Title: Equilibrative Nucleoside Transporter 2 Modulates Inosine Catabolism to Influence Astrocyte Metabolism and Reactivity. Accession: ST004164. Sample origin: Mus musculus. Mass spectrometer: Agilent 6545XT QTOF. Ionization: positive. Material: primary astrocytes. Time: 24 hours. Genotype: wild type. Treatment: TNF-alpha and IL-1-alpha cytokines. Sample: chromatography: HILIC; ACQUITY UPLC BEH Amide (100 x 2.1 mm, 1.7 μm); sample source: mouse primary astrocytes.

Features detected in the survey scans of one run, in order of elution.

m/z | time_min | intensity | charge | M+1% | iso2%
413.265 | 13.67 | 2.7e2 | - | - | -
211.134 | 13.68 | 3.2e2 | - | - | -
108.080 | 13.68 | 3.1e2 | - | - | -
110.060 | 13.70 | 3.9e2 | - | - | -
463.317 | 13.70 | 2.6e2 | - | - | -
213.992 | 13.72 | 2.9e2 | - | - | -
152.070 | 13.73 | 5.1e2 | - | - | -
202.106 | 13.73 | 3.3e2 | - | - | -
304.898 | 13.73 | 2.9e2 | - | - | -
95.061 | 13.73 | 2.7e2 | - | - | -
195.123 | 13.74 | 4.3e2 | - | - | -
180.102 | 13.74 | 3.2e2 | - | - | -
100.083 | 13.75 | 2.6e2 | - | - | -
136.062 | 13.76 | 3.2e2 | - | - | -
198.196 | 13.76 | 3.0e2 | - | - | -
79.054 | 13.77 | 4.7e2 | - | - | -
83.050 | 13.77 | 3.6e2 | - | - | -
170.119 | 13.77 | 3.1e2 | - | - | -
176.875 | 13.79 | 2.7e2 | - | - | -
97.065 | 13.81 | 8.8e2 | - | - | -
146.926 | 13.81 | 3.2e2 | - | - | -
152.107 | 13.81 | 3.1e2 | - | - | -
100.082 | 13.82 | 3.3e2 | - | - | -
217.104 | 13.83 | 3.2e2 | - | - | -
239.127 | 13.83 | 2.8e2 | - | - | -
107.086 | 13.84 | 4.3e2 | - | - | -
112.076 | 13.85 | 4.2e2 | - | - | -
447.344 | 13.89 | 3.0e2 | - | - | -
75.092 | 13.89 | 2.7e2 | - | - | -
123.055 | 13.91 | 3.0e2 | - | - | -
463.316 | 13.91 | 2.7e2 | - | - | -
95.060 | 13.92 | 3.2e2 | - | - | -
153.091 | 13.92 | 3.1e2 | - | - | -
102.128 | 13.94 | 4.3e2 | - | - | -
139.051 | 13.94 | 3.6e2 | - | - | -
109.064 | 13.94 | 3.1e2 | - | - | -
159.168 | 13.94 | 3.9e2 | - | - | -
155.070 | 13.96 | 3.4e2 | - | - | -
214.180 | 13.96 | 3.0e2 | - | - | -
181.123 | 13.97 | 3.0e2 | - | - | -
124.076 | 13.99 | 6.1e2 | - | - | -
138.127 | 14.00 | 3.1e2 | - | - | -
79.054 | 14.00 | 3.0e2 | - | - | -
463.317 | 14.00 | 2.6e2 | - | - | -
425.362 | 14.02 | 2.9e2 | - | - | -
184.180 | 14.03 | 3.8e2 | - | - | -
85.066 | 14.03 | 2.9e2 | - | - | -
93.070 | 14.04 | 2.9e2 | - | - | -
115.076 | 14.05 | 4.5e2 | - | - | -
483.413 | 14.05 | 2.9e2 | - | - | -
74.096 | 14.06 | 1.2e3 | - | - | -
109.064 | 14.06 | 3.9e2 | - | - | -
222.113 | 14.09 | 4.3e2 | - | - | -
101.060 | 14.10 | 3.1e2 | - | - | -
118.122 | 14.11 | 3.6e2 | - | - | -
99.044 | 14.13 | 3.1e2 | - | - | -
169.086 | 14.14 | 3.2e2 | - | - | -
393.285 | 14.16 | 3.2e2 | - | - | -
162.899 | 14.16 | 2.8e2 | - | - | -
77.038 | 14.17 | 3.8e2 | - | - | -
78.956 | 14.17 | 2.9e2 | - | - | -
100.083 | 14.17 | 2.8e2 | - | - | -
75.092 | 14.19 | 3.3e2 | - | - | -
107.086 | 14.20 | 3.4e2 | - | - | -
99.044 | 14.20 | 3.0e2 | - | - | -
153.091 | 14.21 | 3.5e2 | - | - | -
113.060 | 14.24 | 3.0e2 | - | - | -
195.138 | 14.28 | 3.3e2 | - | - | -
425.363 | 14.28 | 2.9e2 | - | - | -
124.076 | 14.29 | 6.7e2 | - | - | -
174.160 | 14.29 | 3.2e2 | - | - | -
101.060 | 14.29 | 3.1e2 | - | - | -
94.065 | 14.29 | 4.9e2 | - | - | -
123.092 | 14.35 | 3.1e2 | - | - | -
109.101 | 14.38 | 2.8e2 | - | - | -
84.964 | 14.38 | 2.6e2 | - | - | -
118.122 | 14.39 | 3.1e2 | - | - | -
78.956 | 14.40 | 2.9e2 | - | - | -
96.080 | 14.41 | 3.6e2 | - | - | -
391.284 | 14.43 | 3.5e2 | - | - | -
156.139 | 14.43 | 3.0e2 | - | - | -
485.430 | 14.44 | 4.2e2 | - | - | -
195.138 | 14.44 | 3.2e2 | - | - | -
483.414 | 14.46 | 3.3e2 | - | - | -
73.084 | 14.48 | 3.8e2 | - | - | -
241.002 | 14.48 | 3.1e2 | - | - | -
393.285 | 14.48 | 3.0e2 | - | - | -
169.085 | 14.49 | 2.7e2 | - | - | -
152.107 | 14.49 | 2.6e2 | - | - | -
84.964 | 14.50 | 2.6e2 | - | - | -
425.362 | 14.50 | 2.5e2 | - | - | -
113.060 | 14.51 | 3.0e2 | - | - | -
95.060 | 14.53 | 3.4e2 | - | - | -
391.284 | 14.54 | 3.1e2 | - | - | -
184.920 | 14.55 | 3.8e2 | - | - | -
195.138 | 14.56 | 4.0e2 | - | - | -
195.123 | 14.57 | 4.3e2 | - | - | -
112.076 | 14.57 | 3.7e2 | - | - | -
322.830 | 14.57 | 2.6e2 | - | - | -
123.091 | 14.58 | 3.5e2 | - | - | -
127.075 | 14.58 | 2.7e2 | - | - | -
156.139 | 14.59 | 3.3e2 | - | - | -
78.956 | 14.59 | 3.0e2 | - | - | -
77.038 | 14.60 | 3.3e2 | - | - | -
96.080 | 14.60 | 3.2e2 | - | - | -
104.071 | 14.60 | 2.8e2 | - | - | -
97.065 | 14.61 | 6.0e2 | - | - | -
140.002 | 14.62 | 3.6e2 | - | - | -
109.101 | 14.63 | 3.3e2 | - | - | -
195.138 | 14.63 | 2.9e2 | - | - | -
73.084 | 14.65 | 4.3e2 | - | - | -
158.996 | 14.68 | 3.9e2 | - | - | -
169.085 | 14.69 | 2.3e2 | - | - | -
82.914 | 14.70 | 3.6e2 | - | - | -
99.044 | 14.70 | 3.3e2 | - | - | -
174.160 | 14.70 | 2.8e2 | - | - | -
100.083 | 14.70 | 2.7e2 | - | - | -
241.002 | 14.72 | 3.8e2 | - | - | -
195.138 | 14.73 | 2.8e2 | - | - | -
213.207 | 14.74 | 3.0e2 | - | - | -
153.091 | 14.75 | 3.0e2 | - | - | -
184.920 | 14.76 | 2.8e2 | - | - | -
97.065 | 14.78 | 7.0e2 | - | - | -
195.122 | 14.81 | 3.4e2 | - | - | -
99.044 | 14.83 | 3.1e2 | - | - | -
121.101 | 14.83 | 4.5e2 | - | - | -
172.181 | 14.83 | 2.9e2 | - | - | -
104.071 | 14.85 | 2.8e2 | - | - | -
180.978 | 14.86 | 3.0e2 | - | - | -
124.076 | 14.87 | 5.0e2 | - | - | -
113.060 | 14.87 | 4.0e2 | - | - | -
112.076 | 14.87 | 3.6e2 | - | - | -
123.091 | 14.88 | 4.0e2 | - | - | -
195.138 | 14.88 | 3.8e2 | - | - | -
388.802 | 14.88 | 2.7e2 | - | - | -
94.065 | 14.88 | 3.0e2 | - | - | -
184.920 | 14.88 | 2.9e2 | - | - | -
81.913 | 14.91 | 4.2e2 | - | - | -
195.122 | 14.91 | 3.7e2 | - | - | -
169.085 | 14.91 | 2.8e2 | - | - | -
485.429 | 14.93 | 3.3e2 | - | - | -
97.065 | 14.94 | 5.6e2 | - | - | -
91.054 | 14.94 | 3.8e2 | - | - | -
101.060 | 14.95 | 3.8e2 | - | - | -
109.101 | 14.96 | 3.8e2 | - | - | -
112.076 | 14.97 | 3.4e2 | - | - | -
180.978 | 14.97 | 3.1e2 | - | - | -
84.964 | 14.98 | 2.8e2 | - | - | -
485.430 | 15.00 | 3.7e2 | - | - | -
123.091 | 15.00 | 3.1e2 | - | - | -
139.051 | 15.01 | 3.2e2 | - | - | -
483.413 | 15.01 | 2.6e2 | - | - | -
162.899 | 15.02 | 4.1e2 | - | - | -
77.038 | 15.02 | 3.3e2 | - | - | -
169.085 | 15.02 | 3.1e2 | - | - | -
94.065 | 15.03 | 2.9e2 | - | - | -
213.208 | 15.05 | 2.6e2 | - | - | -
78.956 | 15.07 | 3.2e2 | - | - | -
393.285 | 15.08 | 3.0e2 | - | - | -
82.914 | 15.09 | 3.6e2 | - | - | -
485.430 | 15.09 | 3.0e2 | - | - | -
77.038 | 15.11 | 3.2e2 | - | - | -
97.065 | 15.12 | 7.0e2 | - | - | -
73.085 | 15.12 | 4.5e2 | - | - | -
113.060 | 15.13 | 3.1e2 | - | - | -
115.076 | 15.13 | 3.0e2 | - | - | -
211.134 | 15.13 | 2.3e2 | - | - | -
425.362 | 15.14 | 3.3e2 | - | - | -
127.075 | 15.15 | 2.4e2 | - | - | -
79.054 | 15.16 | 2.4e2 | - | - | -
119.087 | 15.18 | 3.6e2 | - | - | -
393.286 | 15.20 | 3.7e2 | - | - | -
485.430 | 15.21 | 2.8e2 | - | - | -
93.070 | 15.22 | 3.2e2 | - | - | -
99.044 | 15.23 | 2.7e2 | - | - | -
225.131 | 15.23 | 3.0e2 | - | - | -
110.071 | 15.24 | 4.9e2 | - | - | -
97.065 | 15.24 | 4.3e2 | - | - | -
195.138 | 15.24 | 3.1e2 | - | - | -
156.139 | 15.25 | 2.9e2 | - | - | -
84.964 | 15.26 | 2.8e2 | - | - | -
425.362 | 15.27 | 3.2e2 | - | - | -
82.065 | 15.28 | 5.0e2 | - | - | -
142.142 | 15.29 | 2.4e2 | - | - | -
78.956 | 15.30 | 3.7e2 | - | - | -
213.207 | 15.32 | 3.0e2 | - | - | -
109.101 | 15.33 | 3.0e2 | - | - | -
93.070 | 15.33 | 2.6e2 | - | - | -
104.071 | 15.35 | 2.5e2 | - | - | -
463.317 | 15.36 | 2.6e2 | - | - | -
180.979 | 15.37 | 3.8e2 | - | - | -
115.076 | 15.37 | 2.6e2 | - | - | -
156.139 | 15.38 | 3.2e2 | - | - | -
99.044 | 15.38 | 2.6e2 | - | - | -
97.065 | 15.40 | 5.0e2 | - | - | -
109.101 | 15.41 | 3.0e2 | - | - | -
157.975 | 15.41 | 2.7e2 | - | - | -
77.038 | 15.42 | 4.4e2 | - | - | -
94.065 | 15.42 | 2.8e2 | - | - | -
112.076 | 15.43 | 3.0e2 | - | - | -
123.092 | 15.44 | 3.0e2 | - | - | -
139.051 | 15.44 | 2.6e2 | - | - | -
100.082 | 15.46 | 2.9e2 | - | - | -
82.914 | 15.48 | 4.0e2 | - | - | -
169.086 | 15.48 | 2.8e2 | - | - | -
195.138 | 15.49 | 3.7e2 | - | - | -
156.139 | 15.50 | 3.5e2 | - | - | -
391.284 | 15.53 | 3.7e2 | - | - | -
213.208 | 15.53 | 2.4e2 | - | - | -
124.076 | 15.53 | 5.5e2 | - | - | -
195.122 | 15.53 | 4.3e2 | - | - | -
184.920 | 15.53 | 3.1e2 | - | - | -
127.075 | 15.54 | 2.8e2 | - | - | -
81.913 | 15.55 | 2.7e2 | - | - | -
340.882 | 15.56 | 2.4e2 | - | - | -
118.122 | 15.57 | 3.6e2 | - | - | -
113.060 | 15.57 | 3.3e2 | - | - | -
109.101 | 15.59 | 3.2e2 | - | - | -
241.002 | 15.60 | 4.1e2 | - | - | -
119.087 | 15.61 | 2.7e2 | - | - | -
196.169 | 15.62 | 4.6e2 | - | - | -
113.060 | 15.64 | 3.4e2 | - | - | -
153.091 | 15.65 | 3.6e2 | - | - | -
195.138 | 15.65 | 3.4e2 | - | - | -
81.913 | 15.66 | 3.2e2 | - | - | -
118.122 | 15.67 | 3.3e2 | - | - | -
183.103 | 15.68 | 2.8e2 | - | - | -
124.076 | 15.70 | 4.7e2 | - | - | -
78.956 | 15.71 | 3.3e2 | - | - | -
189.179 | 15.72 | 2.4e2 | - | - | -
241.002 | 15.74 | 3.5e2 | - | - | -
142.141 | 15.74 | 2.7e2 | - | - | -
213.208 | 15.75 | 3.3e2 | - | - | -
425.362 | 15.75 | 2.6e2 | - | - | -
184.921 | 15.77 | 3.1e2 | - | - | -
391.284 | 15.77 | 3.4e2 | - | - | -
157.975 | 15.77 | 2.9e2 | - | - | -
81.913 | 15.81 | 3.3e2 | - | - | -
101.060 | 15.82 | 2.6e2 | - | - | -
155.070 | 15.82 | 2.8e2 | - | - | -
447.343 | 15.83 | 3.2e2 | - | - | -
108.080 | 15.84 | 2.7e2 | - | - | -
123.091 | 15.85 | 4.1e2 | - | - | -
95.060 | 15.86 | 2.8e2 | - | - | -
169.086 | 15.87 | 3.3e2 | - | - | -
183.102 | 15.87 | 3.0e2 | - | - | -
153.091 | 15.89 | 2.8e2 | - | - | -
156.147 | 15.92 | 2.4e2 | - | - | -
